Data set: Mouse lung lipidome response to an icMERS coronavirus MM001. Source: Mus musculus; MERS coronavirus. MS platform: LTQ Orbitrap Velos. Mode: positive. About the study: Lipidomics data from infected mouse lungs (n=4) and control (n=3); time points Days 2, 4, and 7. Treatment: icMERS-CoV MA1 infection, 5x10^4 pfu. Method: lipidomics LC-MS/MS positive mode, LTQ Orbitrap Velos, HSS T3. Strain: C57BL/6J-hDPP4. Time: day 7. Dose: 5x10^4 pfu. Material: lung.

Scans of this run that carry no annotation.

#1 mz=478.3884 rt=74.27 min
- ABUNDANT (30-100%): 460.4381	461.3685
- LESS ABUNDANT (10-30%): 391.4370	418.3441	419.3517	420.3154	433.4295	442.4368	443.3654
- LOW ABUNDANCE (0-10%): 102.1143	416.3959	421.3835	422.3908	436.4826

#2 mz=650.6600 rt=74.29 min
- ABUNDANT (30-100%): 649.6471	650.6587
- LOW ABUNDANCE (0-10%): 650.2925	650.3465	650.3943	650.4431	650.8505	650.8911	650.9858

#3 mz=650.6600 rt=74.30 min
- ABUNDANT (30-100%): 632.7137	633.7332
- LESS ABUNDANT (10-30%): 594.6631

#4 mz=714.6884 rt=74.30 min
- ABUNDANT (30-100%): 714.6890
- LOW ABUNDANCE (0-10%): 95.0855	97.1013

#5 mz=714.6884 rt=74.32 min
- ABUNDANT (30-100%): 696.8405	697.8037
- LESS ABUNDANT (10-30%): 551.6151	695.8591
- LOW ABUNDANCE (0-10%): 441.4289	523.7128	577.7668	678.8370

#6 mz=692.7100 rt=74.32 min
- ABUNDANT (30-100%): 691.6936	692.7048
- LOW ABUNDANCE (0-10%): 692.2413	692.2964	692.3524	692.4062	692.4630	692.9016	692.9630	693.0103

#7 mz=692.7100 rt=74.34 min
- ABUNDANT (30-100%): 674.8737	675.8237
- LESS ABUNDANT (10-30%): 674.0410

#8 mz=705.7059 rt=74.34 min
- ABUNDANT (30-100%): 705.7082
- LOW ABUNDANCE (0-10%): 704.8257	705.0500	705.1103	705.1632	705.2214	705.2775	705.3340	705.3928	705.4450	705.9015	705.9558	706.0720	706.1263

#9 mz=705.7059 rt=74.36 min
- ABUNDANT (30-100%): 688.8508	689.8075
- LESS ABUNDANT (10-30%): 687.8699

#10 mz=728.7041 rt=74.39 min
- ABUNDANT (30-100%): 728.7065
- LOW ABUNDANCE (0-10%): 95.0858	97.1014	109.1013	111.1171	123.1170

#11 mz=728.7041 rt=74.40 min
- ABUNDANT (30-100%): 710.9053	711.8356
- LESS ABUNDANT (10-30%): 709.8817
- LOW ABUNDANCE (0-10%): 455.4660	551.7980	565.6620	577.7914	591.8456	670.7924	692.9200	693.7343

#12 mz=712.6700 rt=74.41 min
- ABUNDANT (30-100%): 711.6673	712.6742
- LOW ABUNDANCE (0-10%): 711.3441	711.4514	712.2957	712.3564	712.4575	712.9260	712.9808	713.0385	713.0965	713.1552
